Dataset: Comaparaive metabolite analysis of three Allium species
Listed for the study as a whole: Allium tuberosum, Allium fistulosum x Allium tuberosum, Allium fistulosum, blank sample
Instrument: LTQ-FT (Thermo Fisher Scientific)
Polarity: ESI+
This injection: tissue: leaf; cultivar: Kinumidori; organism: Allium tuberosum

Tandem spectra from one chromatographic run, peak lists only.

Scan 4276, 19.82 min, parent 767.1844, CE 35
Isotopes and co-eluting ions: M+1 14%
303.1894 : 22; 373.2464 : 16; 427.2057 : 16; 505.5927 : 16; 573.1439 : 17; 605.0879 : 22; 627.2785 : 21; 663.5912 : 27; 675.1714 : 30; 731.0678 : 48; 737.8041 : 27; 748.6446 : 100; 749.2840 : 37; 750.9520 : 29

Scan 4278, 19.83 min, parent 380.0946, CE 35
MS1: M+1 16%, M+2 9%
177.0762 : 2; 188.0332 : 5; 234.0177 : 2; 251.0708 : 100; 305.0359 : 9; 311.8745 : 8

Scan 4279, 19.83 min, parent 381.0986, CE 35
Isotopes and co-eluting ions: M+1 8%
176.9937 : 3; 188.0757 : 4; 189.0427 : 4; 234.1556 : 2; 235.0029 : 2; 251.0475 : 64; 252.1152 : 100; 305.0743 : 3; 306.1188 : 12; 311.9985 : 4; 312.9457 : 11; 363.1266 : 3

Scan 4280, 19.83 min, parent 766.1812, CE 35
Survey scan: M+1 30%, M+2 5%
381.3977 : 28; 442.2401 : 22; 451.1865 : 22; 502.3001 : 28; 526.2060 : 23; 548.8894 : 28; 553.8024 : 45; 556.3033 : 26; 586.1312 : 60; 621.5117 : 50; 672.6048 : 52; 733.0211 : 45; 747.1663 : 35; 748.1722 : 100

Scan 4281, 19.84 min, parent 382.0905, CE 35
130.1264 : 2; 177.0710 : 2; 190.0732 : 4; 235.9783 : 3; 251.0546 : 17; 252.1579 : 27; 253.0244 : 100; 307.0774 : 11; 313.9019 : 13; 363.9240 : 2

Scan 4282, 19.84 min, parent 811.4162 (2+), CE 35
666.0410 : 13; 679.8111 : 28; 680.5529 : 28; 722.3782 : 8; 723.0904 : 7; 736.5853 : 100; 737.5584 : 15; 787.8041 : 9; 788.4150 : 10; 793.1487 : 7; 1065.4674 : 8; 1164.5844 : 20; 1165.5665 : 10; 1221.5376 : 7

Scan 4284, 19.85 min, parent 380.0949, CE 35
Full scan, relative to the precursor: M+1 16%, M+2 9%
177.1101 : 2; 188.0115 : 5; 233.8896 : 3; 251.0337 : 100; 305.1379 : 9; 311.9259 : 15; 362.0309 : 2

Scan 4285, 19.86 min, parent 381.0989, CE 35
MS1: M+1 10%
130.0811 : 2; 177.0788 : 3; 188.1453 : 4; 189.1160 : 5; 234.9162 : 3; 251.0736 : 65; 252.0640 : 100; 305.0190 : 3; 305.9904 : 13; 312.0208 : 7; 313.0640 : 18; 363.0262 : 3

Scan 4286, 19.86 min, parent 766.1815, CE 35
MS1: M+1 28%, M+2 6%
344.1649 : 27; 428.2310 : 23; 574.3275 : 35; 659.7333 : 41; 663.6999 : 36; 683.8666 : 41; 697.0515 : 32; 702.3401 : 42; 711.1028 : 32; 722.2153 : 99; 730.0281 : 25; 747.6021 : 100; 748.2576 : 59; 755.0436 : 43

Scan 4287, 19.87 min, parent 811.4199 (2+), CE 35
666.0816 : 11; 679.8287 : 28; 680.5776 : 33; 722.6435 : 11; 736.5722 : 100; 737.5578 : 15; 788.0917 : 18; 793.3677 : 5; 793.9935 : 6; 801.8291 : 6; 1065.4714 : 6; 1164.5417 : 17; 1165.5325 : 10; 1221.5851 : 6

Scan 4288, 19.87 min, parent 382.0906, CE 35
190.1375 : 5; 235.9677 : 3; 251.0573 : 16; 252.1408 : 28; 253.0495 : 100; 306.2251 : 3; 307.0865 : 9; 313.8840 : 26; 364.2201 : 2

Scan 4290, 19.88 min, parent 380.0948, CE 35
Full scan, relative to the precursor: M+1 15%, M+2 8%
177.0425 : 2; 188.0694 : 5; 233.9854 : 3; 251.0458 : 100; 305.0136 : 8; 311.9456 : 31

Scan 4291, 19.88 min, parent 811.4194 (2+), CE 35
666.0530 : 12; 680.0931 : 47; 680.9960 : 10; 722.3437 : 7; 723.1697 : 7; 736.5939 : 100; 737.4816 : 20; 787.8864 : 10; 788.6345 : 14; 801.7947 : 6; 1065.4558 : 6; 1164.5256 : 16; 1165.5994 : 11; 1221.6073 : 8

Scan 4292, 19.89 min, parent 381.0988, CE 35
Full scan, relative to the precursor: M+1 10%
177.0154 : 3; 188.1262 : 4; 189.1404 : 4; 233.9398 : 2; 234.9700 : 3; 251.0699 : 70; 252.0539 : 100; 305.0637 : 3; 306.0037 : 10; 312.1724 : 15; 313.0893 : 34; 362.9939 : 4

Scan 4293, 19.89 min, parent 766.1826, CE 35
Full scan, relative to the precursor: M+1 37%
343.1812 : 32; 426.1773 : 34; 442.9918 : 33; 537.0789 : 40; 542.8246 : 38; 561.6099 : 27; 604.3788 : 38; 693.3328 : 36; 711.8268 : 97; 715.3862 : 48; 730.1192 : 33; 735.9739 : 100; 737.2205 : 51; 754.8066 : 40

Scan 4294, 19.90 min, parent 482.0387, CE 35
207.0885 : 12; 287.0718 : 3; 313.1989 : 10; 331.0621 : 83; 343.1832 : 4; 378.9674 : 8; 392.1536 : 6; 417.8005 : 5; 423.0464 : 10; 435.9988 : 4; 440.4079 : 9; 441.0341 : 100; 446.0280 : 4; 463.7958 : 24

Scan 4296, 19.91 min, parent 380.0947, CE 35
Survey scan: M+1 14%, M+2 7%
177.1506 : 2; 188.0996 : 5; 233.8154 : 3; 251.0414 : 100; 304.9838 : 8; 311.9038 : 52

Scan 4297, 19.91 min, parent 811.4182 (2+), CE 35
665.9738 : 11; 680.1085 : 52; 681.0818 : 7; 722.6711 : 15; 736.5883 : 100; 737.6020 : 18; 787.8538 : 10; 788.5151 : 9; 793.1187 : 8; 801.7133 : 6; 1065.4421 : 8; 1164.4802 : 15; 1165.5247 : 10; 1221.5549 : 7

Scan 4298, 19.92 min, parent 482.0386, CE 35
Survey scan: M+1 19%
207.1847 : 9; 262.9582 : 7; 313.2575 : 11; 331.0573 : 98; 343.2075 : 6; 379.0582 : 8; 381.2337 : 6; 392.0942 : 30; 422.9646 : 15; 435.5013 : 7; 440.9356 : 100; 446.1866 : 7; 463.4417 : 29; 464.1419 : 13

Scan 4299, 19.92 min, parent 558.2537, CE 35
434.9451 : 3; 456.2369 : 11; 462.2720 : 100; 465.6809 : 13; 468.0768 : 7; 503.2379 : 17; 509.1070 : 10; 521.9727 : 3; 537.5172 : 6; 539.2763 : 3; 540.0676 : 4; 541.1419 : 3; 543.6461 : 4; 546.5770 : 23

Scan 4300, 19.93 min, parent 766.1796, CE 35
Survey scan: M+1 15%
352.3238 : 23; 443.0485 : 26; 468.1285 : 25; 487.2741 : 25; 563.1573 : 21; 600.6295 : 23; 603.5228 : 27; 617.7176 : 42; 664.6423 : 22; 702.5623 : 47; 704.2379 : 50; 734.2941 : 30; 748.1683 : 100; 749.2406 : 21

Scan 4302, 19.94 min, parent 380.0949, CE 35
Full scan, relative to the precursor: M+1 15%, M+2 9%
188.0635 : 4; 234.0038 : 2; 251.0881 : 100; 305.1000 : 9; 311.9284 : 80; 362.2028 : 2

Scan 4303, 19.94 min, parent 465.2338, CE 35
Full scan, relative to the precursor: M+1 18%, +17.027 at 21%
285.2085 : 67; 294.9020 : 23; 303.0930 : 100; 319.2982 : 26; 344.1931 : 29; 359.1987 : 22; 383.9882 : 21; 419.1367 : 38; 421.1383 : 20; 428.5008 : 23; 429.2438 : 21; 446.4365 : 28; 447.1812 : 95; 455.8502 : 25

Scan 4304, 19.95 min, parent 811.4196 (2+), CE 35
665.7841 : 7; 666.5060 : 8; 680.0865 : 45; 681.0145 : 8; 723.0435 : 9; 736.6036 : 100; 737.5012 : 20; 787.8546 : 9; 788.6321 : 10; 793.2071 : 8; 801.7571 : 6; 1065.4722 : 6; 1164.5437 : 18; 1165.5485 : 10

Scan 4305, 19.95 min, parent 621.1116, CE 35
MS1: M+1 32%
287.0679 : 100; 535.1275 : 3; 577.0985 : 6

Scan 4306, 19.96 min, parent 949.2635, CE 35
370.9988 : 27; 401.1608 : 21; 561.7119 : 17; 563.1183 : 53; 601.8989 : 22; 607.3922 : 17; 665.2640 : 19; 799.3099 : 27; 802.4222 : 20; 867.6342 : 25; 868.9641 : 44; 912.2791 : 25; 926.0406 : 20; 930.9932 : 100

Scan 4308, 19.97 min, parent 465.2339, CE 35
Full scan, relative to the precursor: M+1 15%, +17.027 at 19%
194.1202 : 24; 223.1569 : 72; 285.2983 : 42; 295.0463 : 18; 303.2134 : 71; 344.0805 : 26; 348.0262 : 13; 379.1346 : 14; 416.0030 : 12; 419.1793 : 33; 431.7660 : 16; 447.0561 : 100; 448.8334 : 25; 455.8419 : 23

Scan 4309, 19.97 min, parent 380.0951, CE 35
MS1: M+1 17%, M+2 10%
188.1117 : 3; 251.1031 : 87; 305.0579 : 7; 311.3721 : 9; 312.0526 : 100

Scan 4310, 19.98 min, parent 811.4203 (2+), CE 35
666.1060 : 12; 680.0969 : 47; 680.9857 : 8; 722.6115 : 15; 727.8808 : 6; 736.5844 : 100; 737.3991 : 14; 788.0884 : 19; 789.0903 : 5; 793.2018 : 7; 1065.5033 : 6; 1164.5398 : 16; 1165.5238 : 9; 1221.5549 : 5

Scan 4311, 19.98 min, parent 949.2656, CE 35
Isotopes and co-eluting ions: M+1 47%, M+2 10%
338.9539 : 23; 562.9604 : 69; 648.3747 : 24; 662.8648 : 19; 779.5837 : 36; 787.0516 : 72; 796.6230 : 28; 800.1738 : 30; 859.1238 : 19; 884.2873 : 19; 895.3940 : 23; 912.5333 : 54; 923.0747 : 100; 930.9973 : 89

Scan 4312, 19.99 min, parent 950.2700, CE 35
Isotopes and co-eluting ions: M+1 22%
402.2289 : 22; 563.3061 : 79; 564.2245 : 55; 593.4250 : 23; 626.3519 : 25; 741.3176 : 51; 770.2198 : 22; 826.3347 : 29; 918.0173 : 33; 926.6620 : 62; 931.6104 : 100; 932.8015 : 31; 935.7755 : 80; 936.3825 : 27

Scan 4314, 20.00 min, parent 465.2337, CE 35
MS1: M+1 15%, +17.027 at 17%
215.2353 : 11; 223.1748 : 100; 243.1078 : 13; 261.0576 : 5; 285.2534 : 21; 303.1993 : 49; 344.0204 : 10; 372.0302 : 22; 390.0918 : 10; 407.0447 : 6; 411.0890 : 5; 421.3191 : 8; 429.2055 : 9; 447.1548 : 48

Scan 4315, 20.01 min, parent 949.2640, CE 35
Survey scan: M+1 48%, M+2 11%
287.2192 : 15; 401.0441 : 21; 539.4423 : 20; 563.0878 : 100; 611.0248 : 12; 769.0951 : 31; 786.1915 : 13; 787.1392 : 21; 819.9563 : 10; 899.8101 : 36; 913.3380 : 11; 916.3226 : 23; 930.4746 : 10; 931.2479 : 38

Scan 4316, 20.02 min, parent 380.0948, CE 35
188.0972 : 2; 251.0703 : 54; 305.0345 : 6; 311.9168 : 100

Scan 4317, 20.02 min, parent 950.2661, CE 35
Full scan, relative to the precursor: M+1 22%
371.2621 : 15; 535.8533 : 21; 624.9505 : 16; 660.2994 : 18; 693.2734 : 16; 701.2684 : 15; 788.2988 : 34; 835.8004 : 16; 866.6537 : 25; 914.1665 : 28; 915.2966 : 20; 918.4564 : 15; 932.0936 : 100; 935.3130 : 57

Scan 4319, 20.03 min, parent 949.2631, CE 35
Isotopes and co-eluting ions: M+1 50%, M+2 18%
329.1595 : 12; 401.0494 : 25; 440.9451 : 15; 545.3668 : 13; 562.9908 : 100; 607.1497 : 29; 709.2394 : 17; 732.8981 : 12; 785.9688 : 17; 787.1477 : 37; 877.5408 : 16; 926.6959 : 82; 930.1605 : 28; 931.1684 : 60

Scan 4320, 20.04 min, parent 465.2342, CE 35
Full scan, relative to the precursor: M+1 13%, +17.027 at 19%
215.2297 : 12; 223.1814 : 100; 243.0018 : 19; 273.0632 : 3; 285.1259 : 7; 295.1631 : 5; 303.0584 : 22; 344.2072 : 6; 351.9696 : 4; 372.2299 : 13; 390.1129 : 12; 419.0058 : 3; 429.2257 : 4; 447.1310 : 53

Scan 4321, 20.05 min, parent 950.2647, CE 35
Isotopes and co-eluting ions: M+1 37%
307.1691 : 34; 370.9511 : 33; 441.1018 : 25; 563.1737 : 49; 564.1127 : 41; 568.0577 : 28; 751.3012 : 31; 787.9107 : 31; 811.6428 : 31; 842.0724 : 35; 913.9026 : 100; 929.9907 : 30; 931.9338 : 93; 937.8186 : 25

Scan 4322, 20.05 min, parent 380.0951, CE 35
251.1342 : 44; 305.0106 : 3; 311.8975 : 100

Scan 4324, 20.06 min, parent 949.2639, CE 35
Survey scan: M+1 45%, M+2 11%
383.4548 : 22; 431.2144 : 24; 563.0129 : 87; 567.7513 : 19; 592.0950 : 27; 624.3613 : 27; 767.5413 : 19; 776.1632 : 34; 785.8936 : 30; 787.2045 : 71; 902.9902 : 22; 926.8392 : 100; 930.2083 : 27; 930.9146 : 19

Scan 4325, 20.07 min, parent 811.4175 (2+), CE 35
665.8340 : 15; 680.1108 : 94; 681.0901 : 12; 722.3702 : 15; 723.1145 : 14; 736.2866 : 100; 736.9105 : 79; 737.5405 : 23; 788.1321 : 34; 793.6159 : 12; 1065.4443 : 13; 1164.5526 : 29; 1165.5493 : 16; 1221.6403 : 12

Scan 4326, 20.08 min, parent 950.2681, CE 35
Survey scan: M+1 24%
287.2169 : 24; 353.8249 : 23; 589.0421 : 35; 626.1685 : 22; 672.0775 : 36; 737.5225 : 39; 754.4789 : 24; 778.6572 : 53; 779.3380 : 31; 788.0953 : 68; 909.0185 : 46; 931.6584 : 100; 932.8643 : 67; 933.6644 : 55

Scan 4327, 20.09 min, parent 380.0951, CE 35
251.0076 : 35; 305.1035 : 3; 312.0152 : 100

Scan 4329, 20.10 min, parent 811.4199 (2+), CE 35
665.7664 : 7; 666.5711 : 9; 680.0783 : 50; 681.0522 : 13; 722.6567 : 14; 736.5703 : 100; 737.5229 : 21; 788.1694 : 21; 789.1088 : 6; 793.7374 : 10; 1065.5020 : 6; 1164.5067 : 18; 1165.5879 : 8; 1221.5873 : 6

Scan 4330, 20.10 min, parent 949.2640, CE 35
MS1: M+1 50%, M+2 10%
415.0666 : 30; 445.1398 : 22; 485.2126 : 37; 500.0114 : 24; 562.9384 : 50; 569.1796 : 20; 610.8370 : 26; 673.0606 : 21; 721.0295 : 24; 769.7803 : 39; 787.2396 : 77; 886.1310 : 77; 929.0109 : 100; 930.9343 : 79

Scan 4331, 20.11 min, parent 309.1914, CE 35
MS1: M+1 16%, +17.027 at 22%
175.0155 : 11; 202.0275 : 20; 202.9568 : 21; 204.0335 : 17; 209.0858 : 14; 244.0495 : 34; 245.0148 : 85; 246.0465 : 68; 266.0983 : 11; 266.9240 : 27; 268.0084 : 30; 281.0129 : 100; 282.0938 : 93; 291.1417 : 16

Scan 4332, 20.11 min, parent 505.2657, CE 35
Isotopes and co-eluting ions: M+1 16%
175.1963 : 50; 211.0918 : 67; 304.2747 : 12; 313.1011 : 17; 343.3524 : 37; 347.0679 : 16; 385.2426 : 20; 461.2377 : 23; 469.3913 : 13; 473.1540 : 42; 474.1039 : 16; 487.1895 : 100; 489.0914 : 15; 496.0357 : 37

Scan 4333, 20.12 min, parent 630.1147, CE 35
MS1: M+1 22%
378.1618 : 39; 436.4772 : 23; 437.2438 : 39; 467.4408 : 28; 468.3215 : 25; 523.8956 : 100; 541.3127 : 32; 546.5248 : 26; 563.2614 : 23; 583.6811 : 85; 593.8443 : 43; 611.1475 : 95; 612.1899 : 84; 614.6048 : 25

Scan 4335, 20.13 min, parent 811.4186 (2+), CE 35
666.1219 : 18; 679.7696 : 52; 680.5311 : 51; 722.4314 : 11; 723.1014 : 16; 736.3040 : 95; 736.9981 : 100; 787.8438 : 16; 788.6129 : 22; 801.7524 : 14; 1065.4802 : 12; 1164.5256 : 28; 1165.6152 : 18; 1221.6034 : 14

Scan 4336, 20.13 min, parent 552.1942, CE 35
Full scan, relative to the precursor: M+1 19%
181.0651 : 46; 209.0712 : 7; 269.0570 : 100

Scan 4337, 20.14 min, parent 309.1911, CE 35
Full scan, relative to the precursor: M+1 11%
202.0449 : 18; 202.9795 : 19; 204.0749 : 14; 209.1153 : 10; 210.1566 : 12; 244.0942 : 26; 245.0983 : 93; 246.0781 : 50; 265.9468 : 10; 266.9936 : 33; 268.0298 : 25; 280.2857 : 15; 281.0530 : 100; 282.0378 : 58

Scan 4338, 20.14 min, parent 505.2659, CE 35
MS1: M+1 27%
175.1640 : 27; 193.0539 : 15; 211.0396 : 23; 343.1299 : 36; 356.1453 : 11; 363.2694 : 12; 374.2528 : 11; 456.7210 : 11; 461.0437 : 37; 468.9628 : 15; 473.1421 : 33; 487.1913 : 100; 488.9916 : 14; 490.4325 : 14

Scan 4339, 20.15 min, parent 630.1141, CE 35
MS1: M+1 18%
377.9499 : 43; 422.0352 : 26; 463.7861 : 27; 466.8402 : 52; 493.9764 : 30; 523.0593 : 37; 523.9177 : 62; 540.1846 : 37; 583.2792 : 34; 584.0273 : 66; 594.3386 : 33; 608.3576 : 29; 611.2968 : 100; 612.1508 : 73

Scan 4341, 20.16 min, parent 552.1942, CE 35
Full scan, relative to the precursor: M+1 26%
178.1245 : 2; 181.1360 : 48; 209.1616 : 6; 269.0163 : 100

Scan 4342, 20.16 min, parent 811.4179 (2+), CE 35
665.8315 : 5; 666.4866 : 7; 680.0925 : 42; 680.9974 : 9; 722.6243 : 11; 736.5899 : 100; 737.5346 : 12; 788.1313 : 14; 793.2189 : 8; 801.7590 : 6; 1065.4741 : 7; 1164.5254 : 13; 1165.5222 : 10; 1221.5342 : 6

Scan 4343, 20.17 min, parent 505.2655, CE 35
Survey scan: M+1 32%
193.1864 : 30; 211.1121 : 26; 325.2160 : 23; 343.1083 : 45; 384.9087 : 24; 393.2653 : 19; 427.1338 : 15; 461.2485 : 22; 469.2877 : 20; 472.9756 : 23; 481.7661 : 18; 487.1897 : 100; 489.0225 : 26; 495.9196 : 29

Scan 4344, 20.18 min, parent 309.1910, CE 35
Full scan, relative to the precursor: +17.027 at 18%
201.9634 : 15; 202.9470 : 21; 204.0301 : 8; 209.1295 : 13; 210.0508 : 11; 244.0585 : 22; 245.0385 : 85; 246.0363 : 36; 265.9705 : 8; 266.9666 : 29; 268.0409 : 17; 281.0106 : 100; 282.0131 : 53; 291.0513 : 12

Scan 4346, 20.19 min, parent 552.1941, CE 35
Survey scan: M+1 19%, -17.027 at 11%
178.0782 : 2; 181.1031 : 47; 209.1112 : 8; 269.0662 : 100

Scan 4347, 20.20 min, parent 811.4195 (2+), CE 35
665.8465 : 7; 666.5487 : 7; 680.0673 : 49; 680.9879 : 9; 722.3327 : 9; 723.0892 : 8; 736.5456 : 100; 737.4947 : 23; 787.8078 : 8; 788.5678 : 13; 793.1938 : 10; 1065.4543 : 7; 1164.5605 : 17; 1165.5405 : 9

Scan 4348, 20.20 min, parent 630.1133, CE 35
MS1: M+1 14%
377.9506 : 18; 467.2509 : 24; 479.9784 : 9; 481.9625 : 11; 523.0557 : 12; 523.8409 : 100; 539.0993 : 17; 541.1096 : 13; 548.2769 : 13; 565.6483 : 32; 583.7460 : 39; 594.1379 : 18; 611.2845 : 35; 612.1562 : 37

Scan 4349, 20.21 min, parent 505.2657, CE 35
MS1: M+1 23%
211.1740 : 26; 299.0632 : 14; 343.0062 : 41; 363.1166 : 13; 385.0150 : 20; 423.9973 : 15; 431.1469 : 17; 442.0965 : 13; 445.0977 : 20; 460.4115 : 28; 469.1399 : 21; 473.2403 : 29; 474.5386 : 25; 487.1321 : 100

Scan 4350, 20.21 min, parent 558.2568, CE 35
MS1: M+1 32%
289.2627 : 6; 456.1400 : 9; 462.2513 : 100; 465.8068 : 14; 497.3304 : 5; 503.2510 : 23; 509.3063 : 9; 513.2083 : 20; 514.1346 : 31; 537.1799 : 7; 539.5861 : 5; 540.4744 : 7; 543.5508 : 7; 546.9435 : 24

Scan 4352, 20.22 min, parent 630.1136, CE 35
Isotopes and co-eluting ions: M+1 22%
378.0941 : 35; 467.8977 : 23; 523.5440 : 100; 524.1465 : 26; 540.0537 : 31; 549.0281 : 21; 565.9032 : 59; 583.6298 : 64; 594.1888 : 21; 595.1109 : 25; 597.8763 : 33; 611.3850 : 66; 612.3277 : 55; 614.0671 : 30

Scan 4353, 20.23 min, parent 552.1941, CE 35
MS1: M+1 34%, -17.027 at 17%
178.1967 : 3; 181.1201 : 47; 209.0468 : 7; 268.9961 : 100

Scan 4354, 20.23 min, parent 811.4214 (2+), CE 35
665.8347 : 13; 666.5083 : 15; 680.1054 : 75; 681.0412 : 19; 722.6204 : 24; 736.3299 : 88; 737.0137 : 100; 788.1784 : 36; 793.5798 : 11; 801.7178 : 12; 1065.4779 : 10; 1164.5562 : 30; 1165.5630 : 16; 1221.5234 : 13

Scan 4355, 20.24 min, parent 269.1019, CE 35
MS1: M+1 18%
181.1269 : 100; 209.0741 : 13; 225.1939 : 22; 237.0324 : 9; 240.9871 : 6

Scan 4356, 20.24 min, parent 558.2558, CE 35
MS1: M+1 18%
252.3013 : 6; 456.2755 : 18; 462.2609 : 99; 465.8510 : 14; 471.5763 : 100; 503.0992 : 15; 509.3414 : 9; 513.2729 : 14; 514.2580 : 23; 537.3420 : 8; 540.4507 : 5; 543.7625 : 6; 546.0949 : 5; 546.9307 : 20

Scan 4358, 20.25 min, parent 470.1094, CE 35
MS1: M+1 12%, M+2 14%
219.1255 : 15; 251.0359 : 3; 340.1938 : 2; 340.9164 : 8; 348.0857 : 100; 380.0664 : 21; 451.9768 : 19

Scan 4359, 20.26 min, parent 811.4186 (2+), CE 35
666.0594 : 17; 680.0506 : 75; 680.9750 : 11; 722.6233 : 19; 727.6611 : 9; 736.2769 : 92; 737.0215 : 100; 788.0803 : 29; 793.5538 : 10; 801.6901 : 9; 1065.4465 : 11; 1164.5649 : 26; 1165.6096 : 16; 1221.5507 : 9

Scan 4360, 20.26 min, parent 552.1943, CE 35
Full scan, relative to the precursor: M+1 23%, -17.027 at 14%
178.1245 : 2; 181.1265 : 46; 209.0995 : 6; 269.0074 : 100

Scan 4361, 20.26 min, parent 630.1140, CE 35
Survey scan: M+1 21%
378.0992 : 47; 468.2231 : 36; 523.8706 : 100; 548.6857 : 36; 565.4952 : 69; 566.1151 : 30; 584.0358 : 34; 594.3158 : 50; 598.1569 : 32; 611.2256 : 75; 612.3541 : 60; 615.2313 : 27; 618.8727 : 29; 620.1096 : 67

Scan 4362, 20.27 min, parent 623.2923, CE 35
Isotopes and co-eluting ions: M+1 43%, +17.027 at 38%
287.1082 : 42; 288.2199 : 31; 289.2397 : 35; 411.2440 : 100; 514.8000 : 17; 537.1312 : 20; 550.1479 : 34; 558.8491 : 44; 562.9285 : 18; 579.0595 : 34; 591.4349 : 23; 595.3406 : 17; 604.2863 : 36; 605.1569 : 87

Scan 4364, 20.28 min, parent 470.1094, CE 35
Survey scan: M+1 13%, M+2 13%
219.0876 : 11; 340.9636 : 5; 348.1306 : 100; 380.1565 : 16; 452.0799 : 10

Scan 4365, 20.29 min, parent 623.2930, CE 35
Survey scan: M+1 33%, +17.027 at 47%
287.2094 : 25; 288.2297 : 31; 289.1306 : 25; 375.2395 : 22; 393.0382 : 20; 411.3476 : 59; 461.2863 : 22; 537.0060 : 23; 559.0159 : 78; 579.1011 : 49; 587.1502 : 22; 604.3414 : 22; 605.2244 : 100; 607.9745 : 18

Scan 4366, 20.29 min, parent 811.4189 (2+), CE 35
665.8477 : 8; 666.5937 : 6; 680.1303 : 51; 681.0447 : 9; 722.6050 : 13; 736.5829 : 100; 737.5233 : 23; 788.0899 : 20; 793.1426 : 10; 801.7496 : 7; 1065.4668 : 10; 1164.5297 : 18; 1165.5741 : 11; 1221.5374 : 7

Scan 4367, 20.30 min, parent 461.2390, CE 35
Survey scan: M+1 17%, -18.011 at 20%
281.1427 : 10; 299.0657 : 40; 329.1248 : 8; 341.1649 : 8; 380.3492 : 8; 401.3105 : 11; 402.3891 : 8; 414.3139 : 9; 415.2221 : 13; 429.8355 : 19; 443.0426 : 100; 444.9530 : 31; 451.6599 : 14; 452.4740 : 11

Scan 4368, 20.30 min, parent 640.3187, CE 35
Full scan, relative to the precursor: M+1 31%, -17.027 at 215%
213.1395 : 30; 231.0380 : 21; 248.9340 : 25; 389.2919 : 16; 392.9380 : 13; 407.2198 : 46; 410.9095 : 10; 425.1562 : 47; 442.4601 : 21; 443.0607 : 100; 460.8491 : 74; 594.0561 : 14; 605.0394 : 11; 622.7617 : 10

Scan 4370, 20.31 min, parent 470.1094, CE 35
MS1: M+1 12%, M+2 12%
219.0477 : 9; 340.8235 : 4; 348.1291 : 100; 380.1127 : 10; 451.9649 : 7

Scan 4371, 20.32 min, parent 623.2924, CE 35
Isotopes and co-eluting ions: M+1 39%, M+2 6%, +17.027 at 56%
287.0988 : 41; 288.1504 : 30; 289.0807 : 34; 411.0911 : 100; 461.0405 : 18; 490.5657 : 17; 517.1066 : 25; 541.7811 : 17; 558.8622 : 54; 579.2625 : 21; 591.3400 : 21; 604.1492 : 29; 605.1585 : 71; 607.9218 : 28

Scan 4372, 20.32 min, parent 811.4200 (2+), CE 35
666.0728 : 17; 679.8384 : 39; 680.5058 : 48; 722.6305 : 24; 736.3232 : 95; 737.0224 : 100; 788.1183 : 30; 789.0681 : 10; 793.5663 : 9; 801.7126 : 9; 1065.4788 : 13; 1164.5403 : 23; 1165.5715 : 16; 1221.5065 : 13

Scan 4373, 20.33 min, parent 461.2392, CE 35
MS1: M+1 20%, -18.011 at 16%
280.9695 : 7; 299.1057 : 30; 329.1329 : 15; 345.7928 : 10; 370.9816 : 8; 379.4185 : 10; 380.1729 : 7; 429.3311 : 6; 430.0584 : 12; 442.9873 : 100; 444.2160 : 6; 445.0920 : 8; 445.9530 : 12; 451.5525 : 11

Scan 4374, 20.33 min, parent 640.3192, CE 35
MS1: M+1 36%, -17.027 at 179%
195.1249 : 28; 213.1464 : 30; 231.0567 : 22; 248.9661 : 26; 389.1310 : 25; 407.1368 : 55; 425.2074 : 49; 442.3780 : 36; 443.0161 : 100; 460.2255 : 13; 460.9553 : 73; 604.8696 : 12; 613.2874 : 17; 622.1873 : 14

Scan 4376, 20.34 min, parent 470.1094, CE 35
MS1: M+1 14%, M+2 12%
219.1395 : 7; 340.7475 : 3; 348.0967 : 100; 380.0846 : 8; 451.9903 : 7

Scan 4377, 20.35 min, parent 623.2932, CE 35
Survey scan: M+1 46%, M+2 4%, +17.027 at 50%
287.0781 : 24; 288.1150 : 16; 289.0692 : 11; 411.2178 : 54; 457.1185 : 20; 461.0519 : 20; 541.6900 : 20; 558.9028 : 100; 590.9081 : 15; 591.6017 : 14; 601.6296 : 13; 604.4538 : 25; 605.1994 : 40; 608.0193 : 19

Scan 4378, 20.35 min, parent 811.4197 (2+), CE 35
666.0432 : 14; 679.8431 : 28; 680.5328 : 27; 722.5953 : 12; 736.5883 : 100; 737.6273 : 13; 788.0932 : 17; 789.0515 : 6; 793.5323 : 6; 801.7836 : 7; 1065.4712 : 9; 1164.5472 : 16; 1165.4905 : 11; 1221.5861 : 6

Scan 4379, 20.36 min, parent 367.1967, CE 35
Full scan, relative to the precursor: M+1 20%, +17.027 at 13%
205.1434 : 49; 221.1308 : 27; 277.3077 : 15; 295.2111 : 17; 304.2410 : 15; 321.1150 : 24; 323.2216 : 22; 337.2097 : 14; 339.1085 : 26; 348.6581 : 24; 349.2695 : 100; 350.9486 : 16; 351.7433 : 15; 357.9942 : 19

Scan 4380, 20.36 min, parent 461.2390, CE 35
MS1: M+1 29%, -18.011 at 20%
250.0670 : 7; 299.2133 : 19; 329.2006 : 23; 346.7272 : 8; 355.7101 : 7; 361.8583 : 8; 379.3658 : 7; 380.3079 : 9; 427.8163 : 10; 430.0539 : 17; 436.8768 : 10; 443.0535 : 100; 445.1485 : 12; 451.9912 : 13

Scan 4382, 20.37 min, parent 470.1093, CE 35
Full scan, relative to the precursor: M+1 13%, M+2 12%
219.1164 : 10; 251.1238 : 2; 340.9659 : 6; 348.0677 : 100; 380.0638 : 15; 452.0545 : 7

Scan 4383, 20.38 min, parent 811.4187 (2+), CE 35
666.0676 : 19; 679.7960 : 43; 680.5068 : 47; 722.6555 : 20; 736.3403 : 93; 737.0428 : 100; 788.1047 : 32; 793.2258 : 11; 801.6331 : 8; 1065.5018 : 12; 1164.5505 : 26; 1165.5500 : 18; 1221.5220 : 11; 1222.5576 : 8

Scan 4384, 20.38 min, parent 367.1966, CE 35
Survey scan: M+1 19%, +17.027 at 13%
205.1658 : 37; 216.9408 : 16; 221.1639 : 29; 225.7899 : 15; 307.2205 : 13; 320.9734 : 21; 323.0604 : 20; 331.3579 : 17; 335.0566 : 13; 339.1813 : 17; 348.7353 : 44; 349.3610 : 100; 350.8153 : 28; 351.9991 : 41

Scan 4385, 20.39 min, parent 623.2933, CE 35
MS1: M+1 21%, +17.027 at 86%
287.1489 : 56; 288.1507 : 27; 289.1472 : 29; 411.3055 : 82; 461.1995 : 24; 536.6130 : 20; 541.6015 : 19; 559.0956 : 100; 579.1216 : 19; 591.1779 : 38; 592.7802 : 22; 596.2444 : 16; 604.5550 : 26; 605.2137 : 89
